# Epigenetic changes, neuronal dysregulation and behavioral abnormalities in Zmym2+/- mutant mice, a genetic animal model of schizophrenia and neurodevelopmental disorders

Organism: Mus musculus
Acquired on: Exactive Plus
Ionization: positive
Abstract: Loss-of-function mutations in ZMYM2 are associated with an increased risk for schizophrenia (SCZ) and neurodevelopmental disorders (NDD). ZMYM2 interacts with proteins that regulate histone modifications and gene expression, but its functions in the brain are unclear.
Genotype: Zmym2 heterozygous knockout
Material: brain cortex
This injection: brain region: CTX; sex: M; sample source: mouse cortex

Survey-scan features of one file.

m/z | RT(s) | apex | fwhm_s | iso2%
512.244 | 243 | 1.5e5 | 3 | -
450.321 | 243 | 1.1e5 | 2 | -
432.310 | 243 | 7.6e4 | 3 | -
341.093 | 244 | 1.5e5 | 3 | -
440.277 | 244 | 1.2e5 | 3 | -
309.242 | 244 | 1.2e5 | 8 | -
674.504 | 244 | 1.1e5 | 4 | -
313.143 | 244 | 2.6e5 | 3 | -
269.211 | 244 | 2.0e5 | 25 | -
279.194 | 244 | 1.3e5 | 6 | -
358.295 | 244 | 9.4e4 | 9 | -
286.238 | 245 | 1.5e5 | 3 | -
339.373 | 245 | 9.8e4 | 5 | -
335.125 | 245 | 7.5e4 | 3 | -
242.284 | 245 | 1.3e5 | 3 | -
346.135 | 245 | 4.7e5 | 3 | 12
224.063 | 245 | 3.0e5 | 3 | -
332.119 | 245 | 2.3e5 | 3 | 17
298.081 | 245 | 1.8e5 | 3 | -
281.051 | 245 | 1.6e5 | 3 | -
299.079 | 245 | 1.5e5 | 2 | -
315.093 | 245 | 1.5e5 | 3 | -
305.219 | 245 | 1.2e5 | 5 | -
299.062 | 245 | 9.4e4 | 2 | -
353.048 | 245 | 7.6e4 | 2 | -
313.077 | 245 | 7.6e4 | 3 | -
355.368 | 245 | 1.7e5 | 5 | -
288.253 | 246 | 3.5e5 | 4 | -
320.256 | 246 | 3.1e5 | 3 | -
298.274 | 246 | 2.5e5 | 4 | -
310.235 | 246 | 3.9e5 | 3 | -
271.190 | 246 | 4.6e5 | 6 | -
284.222 | 246 | 3.6e5 | 6 | -
263.200 | 246 | 2.9e5 | 3 | -
228.268 | 246 | 2.5e5 | 3 | -
303.193 | 246 | 1.0e5 | 4 | -
316.302 | 247 | 1.8e5 | 4 | -
344.316 | 247 | 6.2e5 | 3 | -
253.180 | 247 | 1.7e5 | 7 | -
243.138 | 247 | 1.4e5 | 3 | -
514.224 | 247 | 1.0e5 | 3 | -
316.305 | 247 | 1.7e5 | 3 | -
306.204 | 247 | 8.2e4 | 6 | -
481.082 | 247 | 7.9e4 | 3 | -
390.087 | 247 | 7.6e4 | 3 | -
310.201 | 247 | 5.3e5 | 3 | -
253.143 | 247 | 9.1e4 | 4 | -
311.126 | 248 | 5.5e5 | 3 | -
396.104 | 248 | 2.1e5 | 3 | -
317.114 | 248 | 1.0e5 | 3 | -
298.347 | 248 | 3.3e5 | 3 | -
300.289 | 248 | 1.8e5 | 5 | -
369.261 | 248 | 1.7e5 | 4 | -
241.264 | 248 | 1.5e5 | 3 | -
374.326 | 248 | 1.1e5 | 3 | -
379.113 | 248 | 7.3e4 | 3 | -
315.195 | 248 | 2.1e5 | 3 | -
244.227 | 248 | 1.6e5 | 3 | -
380.277 | 248 | 1.4e5 | 4 | -
440.358 | 249 | 8.4e4 | 2 | -
340.285 | 249 | 7.7e4 | 5 | -
249.185 | 249 | 4.3e5 | 9 | -
259.190 | 249 | 2.4e5 | 3 | -
251.200 | 249 | 2.0e5 | 3 | -
269.247 | 249 | 6.6e5 | 3 | -
351.251 | 249 | 1.4e5 | 3 | -
318.300 | 250 | 2.3e5 | 3 | -
354.261 | 250 | 7.0e4 | 3 | -
226.216 | 250 | 2.3e5 | 3 | -
222.182 | 250 | 1.1e5 | 3 | -
352.321 | 250 | 9.6e4 | 4 | -
293.173 | 250 | 1.5e5 | 9 | -
552.410 | 250 | 1.3e5 | 3 | -
524.571 | 250 | 9.1e4 | 18 | -
296.258 | 250 | 7.5e4 | 9 | -
236.084 | 250 | 7.2e4 | 19 | -
508.384 | 250 | 4.1e5 | 3 | -
569.438 | 250 | 1.2e5 | 3 | -
398.287 | 250 | 9.2e4 | 3 | -
525.411 | 251 | 2.1e5 | 3 | -
481.385 | 251 | 1.8e5 | 3 | -
293.208 | 251 | 4.8e5 | 4 | -
360.347 | 251 | 1.9e5 | 3 | -
225.221 | 251 | 1.5e5 | 4 | -
235.205 | 251 | 1.0e5 | 10 | -
267.172 | 251 | 5.4e5 | 3 | -
253.216 | 251 | 3.0e5 | 5 | -
271.227 | 251 | 2.9e5 | 4 | -
280.263 | 251 | 1.6e5 | 6 | -
321.149 | 252 | 2.1e5 | 3 | 12
343.131 | 252 | 2.1e5 | 3 | -
329.316 | 252 | 1.3e5 | 3 | -
355.109 | 252 | 1.1e5 | 2 | -
428.109 | 252 | 7.8e4 | 3 | -
273.185 | 252 | 3.5e5 | 3 | -
361.222 | 253 | 2.1e5 | 3 | -
372.347 | 253 | 1.0e5 | 3 | -
383.204 | 253 | 1.9e5 | 3 | -
339.252 | 253 | 1.1e5 | 12 | -
404.301 | 254 | 1.3e5 | 3 | -
360.274 | 254 | 8.4e4 | 4 | -
372.310 | 254 | 6.5e5 | 3 | -
307.188 | 254 | 5.2e5 | 7 | -
371.240 | 254 | 2.9e5 | 3 | -
298.274 | 254 | 9.4e4 | 5 | -
448.327 | 254 | 8.8e4 | 3 | -
317.157 | 254 | 8.8e4 | 5 | -
329.170 | 254 | 2.0e5 | 6 | -
414.147 | 254 | 1.1e5 | 6 | -
436.129 | 254 | 8.5e4 | 6 | -
366.285 | 255 | 1.1e5 | 3 | -
318.300 | 255 | 1.4e5 | 3 | -
267.195 | 255 | 5.4e5 | 7 | -
302.233 | 255 | 1.5e5 | 7 | -
340.215 | 255 | 9.2e4 | 3 | -
295.188 | 256 | 1.4e5 | 3 | 13
257.211 | 257 | 4.3e5 | 3 | -
457.304 | 257 | 1.8e5 | 3 | -
313.177 | 257 | 1.2e5 | 3 | -
358.331 | 257 | 8.8e4 | 5 | -
421.233 | 257 | 7.7e4 | 2 | -
275.237 | 257 | 4.2e5 | 3 | -
275.221 | 257 | 2.8e5 | 3 | -
510.286 | 257 | 2.7e5 | 3 | -
311.258 | 257 | 1.6e5 | 4 | -
284.295 | 257 | 1.3e5 | 4 | -
502.316 | 257 | 1.8e5 | 3 | -
316.285 | 257 | 1.5e5 | 4 | -
315.193 | 257 | 1.2e5 | 3 | -
252.159 | 257 | 1.7e5 | 3 | -
237.148 | 257 | 1.5e5 | 3 | -
485.290 | 258 | 1.3e5 | 3 | -
377.266 | 258 | 1.5e5 | 5 | -
535.354 | 258 | 1.3e5 | 2 | -
255.279 | 258 | 5.3e5 | 3 | -
293.175 | 258 | 3.7e5 | 3 | -
315.157 | 258 | 2.1e5 | 3 | -
367.245 | 258 | 1.8e5 | 3 | -
314.305 | 258 | 1.7e5 | 5 | -
247.227 | 259 | 3.3e5 | 3 | -
403.209 | 259 | 1.4e5 | 6 | -
416.337 | 259 | 8.4e4 | 4 | -
279.279 | 259 | 1.4e5 | 3 | -
321.241 | 259 | 7.6e4 | 9 | -
291.253 | 259 | 3.1e5 | 3 | -
308.279 | 259 | 2.2e5 | 3 | -
237.221 | 259 | 1.4e5 | 5 | -
352.305 | 259 | 1.1e5 | 3 | -
292.284 | 259 | 9.1e4 | 3 | -
275.258 | 259 | 8.9e4 | 3 | -
255.232 | 260 | 2.6e5 | 6 | -
396.331 | 260 | 1.5e5 | 3 | -
329.211 | 260 | 7.9e4 | 4 | -
372.347 | 260 | 1.7e5 | 3 | -
528.410 | 260 | 1.4e5 | 3 | -
616.463 | 260 | 9.3e4 | 3 | -
387.320 | 260 | 7.3e4 | 2 | -
367.284 | 260 | 7.2e4 | 9 | -
312.253 | 261 | 1.5e5 | 3 | -
440.358 | 261 | 1.5e5 | 3 | -
484.384 | 261 | 1.5e5 | 3 | -
315.173 | 261 | 1.4e5 | 5 | -
335.279 | 261 | 7.8e4 | 3 | -
341.268 | 261 | 1.5e5 | 5 | -
437.374 | 261 | 1.5e5 | 3 | -
572.436 | 261 | 1.1e5 | 3 | -
319.284 | 261 | 1.0e5 | 4 | -
258.242 | 261 | 9.8e4 | 5 | -
301.216 | 261 | 9.7e4 | 4 | -
459.355 | 261 | 9.3e4 | 2 | -
451.148 | 261 | 8.8e4 | 34 | -
252.045 | 261 | 3.1e5 | 86 | -
354.336 | 261 | 2.4e5 | 8 | -
427.303 | 261 | 1.2e5 | 4 | -
411.310 | 261 | 7.5e4 | 5 | -
393.308 | 261 | 6.0e5 | 3 | -
416.267 | 261 | 2.0e5 | 3 | -
336.310 | 261 | 1.8e5 | 3 | -
268.263 | 261 | 1.4e5 | 3 | -
443.204 | 261 | 8.8e4 | 3 | -
391.106 | 261 | 7.6e4 | 3 | -
352.318 | 262 | 2.0e5 | 3 | -
356.278 | 262 | 1.6e5 | 2 | -
400.167 | 262 | 7.8e4 | 4 | -
355.284 | 262 | 4.3e5 | 7 | -
299.258 | 262 | 3.0e5 | 3 | -
307.224 | 262 | 1.5e5 | 3 | -
267.232 | 262 | 1.2e5 | 5 | -
576.411 | 262 | 1.6e5 | 6 | -
323.258 | 262 | 9.2e4 | 9 | -
318.264 | 262 | 3.0e5 | 3 | -
309.203 | 262 | 2.5e5 | 3 | -
287.221 | 263 | 6.4e5 | 3 | -
357.147 | 263 | 4.5e5 | 3 | -
460.294 | 263 | 4.1e5 | 3 | -
342.336 | 263 | 3.4e5 | 3 | -
380.337 | 263 | 1.8e5 | 3 | -
373.295 | 263 | 1.7e5 | 6 | -
404.337 | 263 | 1.6e5 | 6 | -
487.231 | 263 | 7.9e4 | 2 | -
520.421 | 263 | 7.9e4 | 5 | -
335.164 | 263 | 5.3e5 | 3 | -
398.326 | 263 | 1.0e5 | 10 | -
363.310 | 263 | 8.2e4 | 3 | -
442.125 | 263 | 2.0e5 | 3 | -
337.273 | 263 | 1.2e5 | 12 | -
279.231 | 263 | 1.2e5 | 13 | -
476.394 | 264 | 9.7e4 | 5 | -
269.138 | 264 | 9.1e4 | 3 | -
432.368 | 264 | 7.7e4 | 5 | -
390.321 | 264 | 2.9e5 | 6 | -
362.225 | 264 | 1.2e5 | 3 | -
461.285 | 264 | 6.1e5 | 3 | -
424.363 | 265 | 2.9e5 | 3 | -
273.097 | 265 | 2.2e5 | 3 | -
827.440 | 265 | 1.1e5 | 2 | -
361.222 | 265 | 6.0e5 | 3 | -
441.188 | 265 | 3.8e5 | 3 | -
444.332 | 265 | 2.2e5 | 7 | -
488.358 | 265 | 1.9e5 | 7 | -
262.216 | 265 | 1.2e5 | 5 | -
259.154 | 265 | 1.2e5 | 3 | -
324.287 | 265 | 5.3e5 | 3 | -
504.320 | 265 | 3.4e5 | 3 | -
502.374 | 265 | 2.2e5 | 4 | -
590.426 | 265 | 2.0e5 | 4 | -
532.384 | 265 | 2.0e5 | 7 | -
400.305 | 265 | 1.6e5 | 7 | -
620.436 | 265 | 1.2e5 | 6 | -
664.462 | 265 | 8.4e4 | 6 | -
303.232 | 265 | 2.0e5 | 5 | -
363.220 | 265 | 1.8e5 | 2 | -
548.346 | 265 | 1.8e5 | 3 | -
299.079 | 265 | 8.1e4 | 3 | -
394.329 | 265 | 7.7e4 | 3 | -
386.326 | 266 | 1.2e5 | 11 | -
678.478 | 266 | 9.5e4 | 3 | -
688.535 | 266 | 8.4e4 | 2 | -
546.400 | 266 | 2.9e5 | 4 | -
468.389 | 266 | 2.6e5 | 4 | -
396.241 | 266 | 2.2e5 | 3 | -
468.308 | 266 | 2.0e5 | 3 | -
634.452 | 266 | 1.5e5 | 3 | -
281.051 | 266 | 1.0e5 | 3 | -
298.081 | 266 | 1.0e5 | 3 | -
399.214 | 266 | 8.9e4 | 8 | -
377.232 | 266 | 8.6e4 | 11 | -
394.258 | 266 | 1.3e5 | 7 | -
592.372 | 266 | 9.4e4 | 3 | -
591.429 | 266 | 7.1e4 | 4 | -
343.224 | 266 | 8.9e4 | 7 | -
512.416 | 267 | 1.4e5 | 3 | -
314.269 | 267 | 1.0e5 | 3 | -
556.442 | 267 | 1.0e5 | 4 | -
558.306 | 267 | 9.6e4 | 3 | -
326.378 | 267 | 2.3e5 | 3 | -
311.219 | 268 | 1.0e5 | 5 | -
401.229 | 268 | 9.8e4 | 13 | -
338.266 | 268 | 1.3e5 | 3 | -
324.251 | 269 | 1.9e5 | 6 | -
325.274 | 269 | 1.8e5 | 6 | -
281.211 | 269 | 1.3e5 | 10 | -
242.284 | 269 | 1.2e5 | 3 | -
455.384 | 269 | 1.0e5 | 3 | -
330.264 | 269 | 8.1e4 | 9 | -
514.280 | 269 | 3.5e5 | 3 | 6
321.203 | 269 | 1.9e5 | 8 | -
519.235 | 269 | 7.7e4 | 3 | -
236.084 | 269 | 7.4e4 | 17 | -
299.221 | 269 | 7.0e5 | 9 | -
381.299 | 269 | 1.1e5 | 8 | -
402.358 | 270 | 4.3e5 | 3 | -
450.157 | 270 | 2.1e5 | 236 | -
442.352 | 270 | 1.5e5 | 13 | -
413.266 | 270 | 1.6e5 | 52 | -
383.140 | 270 | 1.1e5 | 3 | -
302.269 | 270 | 1.9e5 | 9 | -
339.157 | 270 | 1.6e5 | 3 | -
357.300 | 270 | 1.2e5 | 4 | -
399.311 | 270 | 7.1e4 | 9 | -
361.273 | 271 | 1.2e5 | 4 | -
269.295 | 271 | 1.2e5 | 3 | -
621.303 | 271 | 1.1e5 | 3 | -
223.063 | 271 | 6.4e5 | 3 | 10
420.154 | 271 | 3.4e5 | 3 | 19
281.051 | 271 | 1.8e5 | 3 | -
299.079 | 271 | 1.6e5 | 3 | -
307.224 | 271 | 1.1e5 | 6 | -
224.063 | 271 | 1.0e5 | 3 | -
512.395 | 271 | 7.7e4 | 35 | -
603.292 | 271 | 7.4e4 | 3 | -
472.327 | 271 | 7.1e4 | 4 | -
371.101 | 271 | 4.3e5 | 3 | 18
285.242 | 271 | 3.6e5 | 5 | -
411.094 | 271 | 2.3e5 | 3 | 20
298.081 | 271 | 2.0e5 | 3 | -
406.138 | 271 | 8.7e4 | 3 | -
328.321 | 272 | 6.3e5 | 4 | -
342.300 | 272 | 2.3e5 | 4 | -
592.265 | 272 | 1.0e5 | 4 | -
329.172 | 272 | 9.5e4 | 7 | -
299.062 | 272 | 8.7e4 | 3 | -
307.190 | 272 | 2.3e5 | 7 | -
261.242 | 273 | 1.7e5 | 3 | -
295.244 | 273 | 7.5e4 | 5 | -
322.295 | 273 | 1.5e5 | 3 | -
272.258 | 274 | 6.5e5 | 5 | -
305.268 | 274 | 1.5e5 | 3 | -
283.225 | 274 | 1.0e5 | 5 | -
366.321 | 274 | 1.0e5 | 3 | -
410.347 | 274 | 1.3e5 | 3 | -
454.374 | 274 | 1.2e5 | 3 | -
302.938 | 274 | 9.9e4 | 119 | -
542.427 | 274 | 8.4e4 | 3 | -
360.311 | 274 | 3.9e5 | 3 | -
294.240 | 274 | 3.8e5 | 5 | -
498.400 | 274 | 1.3e5 | 3 | -
341.268 | 274 | 1.0e5 | 5 | -
410.324 | 274 | 9.0e4 | 3 | -
526.411 | 274 | 8.8e4 | 58 | -
372.311 | 274 | 7.4e4 | 4 | -
448.342 | 274 | 4.7e5 | 3 | -
236.062 | 274 | 7.8e4 | 6 | -
448.363 | 275 | 5.9e5 | 3 | 5
470.254 | 275 | 5.2e5 | 3 | -
494.324 | 275 | 3.5e5 | 6 | -
253.252 | 275 | 1.1e5 | 5 | -
536.416 | 275 | 9.4e4 | 3 | -
484.269 | 275 | 8.8e4 | 3 | -
509.416 | 275 | 8.2e4 | 3 | -
384.347 | 275 | 7.3e4 | 3 | -
475.209 | 275 | 3.7e5 | 3 | -
254.248 | 275 | 9.4e4 | 3 | -
321.240 | 275 | 5.4e5 | 5 | -
281.247 | 275 | 3.2e5 | 5 | -
492.389 | 275 | 3.1e5 | 3 | -
355.284 | 275 | 2.2e5 | 5 | -
299.258 | 276 | 5.6e5 | 4 | -
471.257 | 276 | 1.6e5 | 3 | -
524.361 | 276 | 9.8e4 | 4 | -
236.059 | 276 | 8.2e4 | 42 | -
466.374 | 276 | 8.1e4 | 5 | -
250.214 | 276 | 7.7e4 | 3 | -
360.362 | 276 | 3.0e5 | 3 | -
263.237 | 276 | 1.1e5 | 5 | -
394.329 | 276 | 9.8e4 | 3 | -
491.183 | 276 | 8.3e4 | 3 | -
422.347 | 276 | 7.8e4 | 6 | -
480.335 | 276 | 2.7e5 | 4 | -
502.850 | 276 | 9.8e4 | 3 | -
377.266 | 276 | 7.9e4 | 4 | -
473.287 | 276 | 7.2e4 | 10 | -
340.284 | 276 | 4.9e5 | 3 | -
898.609 | 277 | 1.7e5 | 4 | -
228.232 | 277 | 5.5e5 | 6 | -
349.180 | 277 | 3.9e5 | 3 | -
480.836 | 277 | 1.5e5 | 3 | -
392.784 | 277 | 1.1e5 | 4 | -
942.635 | 277 | 7.6e4 | 4 | -
436.308 | 277 | 5.3e5 | 3 | -
854.583 | 277 | 4.4e5 | 4 | 19
371.162 | 277 | 3.2e5 | 3 | -
456.140 | 277 | 1.3e5 | 3 | -
474.309 | 277 | 1.1e5 | 3 | -
439.342 | 277 | 9.4e4 | 4 | -
384.310 | 277 | 7.2e5 | 3 | -
353.268 | 277 | 6.7e5 | 4 | -
330.300 | 277 | 4.0e5 | 7 | -
398.326 | 277 | 8.8e4 | 2 | -
375.250 | 278 | 5.3e5 | 3 | -
472.363 | 278 | 4.7e5 | 3 | -
411.322 | 278 | 3.4e5 | 3 | -
463.303 | 278 | 3.2e5 | 3 | -
455.348 | 278 | 1.6e5 | 3 | -
354.336 | 278 | 1.1e5 | 5 | -
428.337 | 278 | 6.4e5 | 3 | -
419.276 | 278 | 5.9e5 | 3 | -
271.154 | 278 | 3.5e5 | 3 | -
352.282 | 278 | 2.7e5 | 3 | -
507.329 | 278 | 2.4e5 | 3 | -
238.067 | 278 | 4.8e5 | 158 | -
529.373 | 278 | 1.2e5 | 2 | -
485.346 | 278 | 2.9e5 | 3 | -
269.138 | 278 | 2.7e5 | 3 | -
516.389 | 278 | 1.4e5 | 4 | -
405.263 | 278 | 1.3e5 | 6 | -
551.355 | 278 | 1.0e5 | 3 | -
595.381 | 278 | 7.3e4 | 4 | -
908.429 | 278 | 7.2e4 | 3 | -
377.235 | 279 | 4.0e5 | 3 | -
374.253 | 279 | 2.6e5 | 3 | -
505.382 | 279 | 1.8e5 | 3 | -
518.335 | 279 | 9.5e4 | 3 | -
508.332 | 279 | 9.0e4 | 3 | -
440.267 | 279 | 7.5e4 | 3 | -
399.217 | 279 | 1.2e5 | 2 | -
422.290 | 279 | 1.1e5 | 7 | -
520.340 | 279 | 1.2e5 | 3 | -
486.351 | 279 | 9.2e4 | 3 | -
398.363 | 280 | 2.0e5 | 6 | -
